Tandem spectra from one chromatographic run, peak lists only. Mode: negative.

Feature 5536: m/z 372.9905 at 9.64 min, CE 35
Ion m/z	relative abundance
352.9849	195
332.9778	638
312.9926	137
304.9830	155
292.9855	110
286.9930	136
282.9804	159
269.0017	366
266.9862	999
248.9956	514
242.9854	155
228.9891	699
216.9885	292
216.8611	100
196.8565	112
192.9890	136
131.9513	93
88.9097	133
67.0185	91
55.0736	102

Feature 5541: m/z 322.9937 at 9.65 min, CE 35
Ion m/z	relative abundance
302.9867	113
282.9811	380
279.2691	999
261.2571	65
254.9863	142
227.1646	68
219.0045	140
216.9892	185
198.9979	96
178.9923	159
166.9922	61
150.0108	80
149.9984	70
119.9465	189
116.9949	98
64.9209	56
61.9880	178

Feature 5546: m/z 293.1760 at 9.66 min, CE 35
Ion m/z	relative abundance
293.1790	501
249.1857	167
236.1052	724
221.1546	999
220.1465	489
205.1239	64
193.1592	382
192.1151	191
176.0897	81
136.0890	223
96.9597	378
89.0239	233
88.9803	61
71.0135	84

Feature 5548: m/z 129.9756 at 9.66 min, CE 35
Ion m/z	relative abundance
61.9881	999

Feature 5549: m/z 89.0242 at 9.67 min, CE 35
Ion m/z	relative abundance
89.0241	999
76.4129	184
72.2957	150
56.2264	145
54.7336	150
50.9642	139

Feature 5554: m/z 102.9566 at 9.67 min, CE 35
Ion m/z	relative abundance
88.5055	999
86.3339	842
84.7715	805
81.1836	846
78.6552	829
58.8745	864
54.9612	998

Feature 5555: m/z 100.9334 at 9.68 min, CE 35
Ion m/z	relative abundance
96.9831	822
93.7354	999
93.5881	739
86.4473	703
81.5576	809
80.2542	858
78.4908	839
63.6133	836
62.4156	754
55.6890	856
54.6181	822
52.4083	743

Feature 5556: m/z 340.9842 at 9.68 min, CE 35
Ion m/z	relative abundance
320.9776	669
254.9861	999
244.7570	133
236.9954	494
216.9892	806
204.9893	476
183.0116	528
174.9984	214
154.9921	450
125.0503	118
113.1222	120
92.9953	251
83.9085	115
61.9879	199

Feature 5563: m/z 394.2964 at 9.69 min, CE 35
Ion m/z	relative abundance
354.9789	234
330.9800	243
326.1871	771
314.9865	292
306.9803	152
216.9890	148
204.9915	159
190.9284	760
180.9891	215
172.8745	162
146.9383	999
130.9920	178
121.9437	172
102.9486	752
70.9425	160
61.9880	342
59.0135	324
56.9678	141

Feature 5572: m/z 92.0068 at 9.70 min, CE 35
Ion m/z	relative abundance
75.0782	832
71.7437	999
71.6551	826
66.5920	826
60.6201	987

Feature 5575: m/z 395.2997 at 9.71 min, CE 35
Ion m/z	relative abundance
381.7750	128
354.9793	238
327.1799	183
314.9855	130
311.1687	453
191.9458	565
190.9282	780
174.9556	196
165.1926	150
150.0193	142
150.0130	119
150.0058	174
149.9986	261
149.9847	222
146.9383	999
130.9920	142
114.8565	159
105.8739	150
102.9832	133
102.9483	495
89.8862	124
87.0047	135
83.0643	113
82.8750	119
63.9546	121
61.9879	422
59.0134	497

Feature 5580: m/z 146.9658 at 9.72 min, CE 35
Ion m/z	relative abundance
61.9881	999

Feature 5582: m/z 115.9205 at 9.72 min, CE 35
Ion m/z	relative abundance
115.9204	694
112.5864	93
100.8051	105
99.9255	999
92.2357	103
61.2350	97
55.4246	99

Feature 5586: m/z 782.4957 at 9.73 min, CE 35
Ion m/z	relative abundance
714.5076	454
281.2484	417
253.2170	999
140.0114	31

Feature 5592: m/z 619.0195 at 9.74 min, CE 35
Ion m/z	relative abundance
495.0044	163
474.9983	382
454.9918	590
434.9854	540
428.9763	137
426.9821	63
414.9793	999
392.9760	110
384.9893	114
364.9832	209
345.9846	84
318.9812	73
290.9863	56
255.2329	106
248.9979	100
203.8291	67
187.0491	64
152.9957	72
150.0125	72
150.0058	67
149.9990	66
149.9854	64
83.9622	54
83.0287	60
61.9879	170

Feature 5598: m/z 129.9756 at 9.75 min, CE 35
Ion m/z	relative abundance
61.9881	999

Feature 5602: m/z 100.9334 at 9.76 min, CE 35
Ion m/z	relative abundance
88.5357	891
87.7266	873
87.3401	890
79.3904	843
59.2674	961
58.4281	803
56.2516	827
51.9422	826
51.5013	999

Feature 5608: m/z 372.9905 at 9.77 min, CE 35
Ion m/z	relative abundance
352.9828	223
332.9783	926
327.1728	428
304.9830	305
269.0023	415
266.9861	999
248.9957	676
244.0980	195
228.9893	642
216.9897	352
180.7785	138
154.9923	237
93.0933	174

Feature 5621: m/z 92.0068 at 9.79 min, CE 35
Ion m/z	relative abundance
88.1555	830
86.7161	885
79.4322	818
77.6334	811
71.7226	941
70.8984	785
66.3355	951
62.5176	808
59.8963	739
59.1580	778
58.7481	999
52.7734	778
52.5433	750

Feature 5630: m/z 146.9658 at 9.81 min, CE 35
Ion m/z	relative abundance
61.9881	999

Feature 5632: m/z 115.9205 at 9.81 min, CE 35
Ion m/z	relative abundance
115.9204	564
99.9255	999
70.9242	91
52.9604	81

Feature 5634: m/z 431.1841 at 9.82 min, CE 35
Ion m/z	relative abundance
370.9943	266
350.9872	232
304.9832	202
266.9866	255
258.9813	229
242.9858	214
228.1119	214
222.9990	184
200.0215	230
192.9892	227
192.0751	192
187.9097	191
180.9890	680
158.9787	999
150.0908	193
130.9832	217
92.9951	190
88.9037	196
61.9880	205

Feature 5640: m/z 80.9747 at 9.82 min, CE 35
Ion m/z	relative abundance
72.7281	859
59.5993	886
55.6771	999

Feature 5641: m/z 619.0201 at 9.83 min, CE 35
Ion m/z	relative abundance
495.0061	120
492.3237	109
474.9988	433
454.9906	523
434.9851	734
414.9788	999
408.6756	96
364.9812	156
345.9851	119
328.9843	110
304.9827	95
302.9867	119
255.2328	206
228.9879	145
204.9895	120
152.9952	119
112.9851	164
103.9108	94
103.1336	81
94.9370	83
78.9586	109
61.9878	292

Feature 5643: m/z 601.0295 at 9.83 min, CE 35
Ion m/z	relative abundance
476.9765	191
457.0070	571
456.9737	186
455.7172	153
452.9964	172
437.0011	428
416.9949	643
414.9785	303
396.9883	999
396.7442	177
390.9797	456
379.8072	166
376.9828	849
340.9825	292
326.9857	302
293.8783	169
293.8605	159
275.0735	130
266.9858	221
204.9893	235
202.9929	174
187.0974	303
125.0968	191
112.9495	143
61.9879	458

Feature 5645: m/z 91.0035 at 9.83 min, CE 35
Ion m/z	relative abundance
83.4561	999
82.3997	907
73.0526	862
72.7853	899
69.0785	843
67.6727	921
64.2969	895

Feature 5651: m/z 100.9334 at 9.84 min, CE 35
Ion m/z	relative abundance
83.8912	905
72.0374	999
61.4100	971
60.2417	893
51.2732	871
51.2679	984

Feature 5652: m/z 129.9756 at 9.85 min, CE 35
Ion m/z	relative abundance
61.9881	999

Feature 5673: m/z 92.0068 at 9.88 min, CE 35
Ion m/z	relative abundance
80.9518	999
80.2311	949
64.8419	860
64.4100	948
57.5985	928

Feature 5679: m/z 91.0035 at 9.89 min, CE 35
Ion m/z	relative abundance
77.5118	750
73.5560	999

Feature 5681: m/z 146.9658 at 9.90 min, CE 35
Ion m/z	relative abundance
61.9881	999

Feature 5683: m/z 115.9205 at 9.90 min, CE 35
Ion m/z	relative abundance
115.9203	822
106.1795	112
99.9255	999
64.5363	99
55.4188	112
50.9804	107

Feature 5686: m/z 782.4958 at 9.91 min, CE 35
Ion m/z	relative abundance
714.5073	410
478.2938	30
281.2483	414
253.2170	999

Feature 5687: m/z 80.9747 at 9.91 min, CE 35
Ion m/z	relative abundance
66.5320	999
51.2694	941

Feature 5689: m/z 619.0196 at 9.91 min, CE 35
Ion m/z	relative abundance
566.6497	125
502.9798	108
495.0045	210
474.9973	334
468.1998	123
454.9915	336
434.9846	709
414.9793	999
390.9783	149
364.9801	181
304.9816	123
255.2325	427
215.9491	112
112.9851	126
92.9952	97
70.0768	97
64.0759	117
61.9879	324

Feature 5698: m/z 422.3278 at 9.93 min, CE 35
Ion m/z	relative abundance
402.9806	295
318.9986	435
316.9822	400
311.1698	220
298.9922	794
288.8611	224
278.9861	999
113.1235	177
111.0257	216
90.0727	216

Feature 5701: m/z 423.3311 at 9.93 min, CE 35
Ion m/z	relative abundance
382.9719	245
318.9978	344
316.9831	236
298.9922	647
288.0860	174
278.9859	999
266.9859	329
227.2014	225
198.8617	175
61.9879	256
56.9435	168

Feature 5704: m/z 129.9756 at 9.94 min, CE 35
Ion m/z	relative abundance
61.9881	999

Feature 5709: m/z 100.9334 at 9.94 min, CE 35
Ion m/z	relative abundance
85.8269	999
83.0949	779
78.3056	790
61.4798	771
54.7609	986
51.7670	972
51.3229	857

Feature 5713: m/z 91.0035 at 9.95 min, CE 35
Ion m/z	relative abundance
77.8384	870
77.5457	999
77.1094	900
71.7278	891

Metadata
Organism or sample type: Vibrio cholerae
Acquired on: Thermo Fusion Orbitrap
Strain: N16961 background
Material: bacterial cells
Method: rp neg
This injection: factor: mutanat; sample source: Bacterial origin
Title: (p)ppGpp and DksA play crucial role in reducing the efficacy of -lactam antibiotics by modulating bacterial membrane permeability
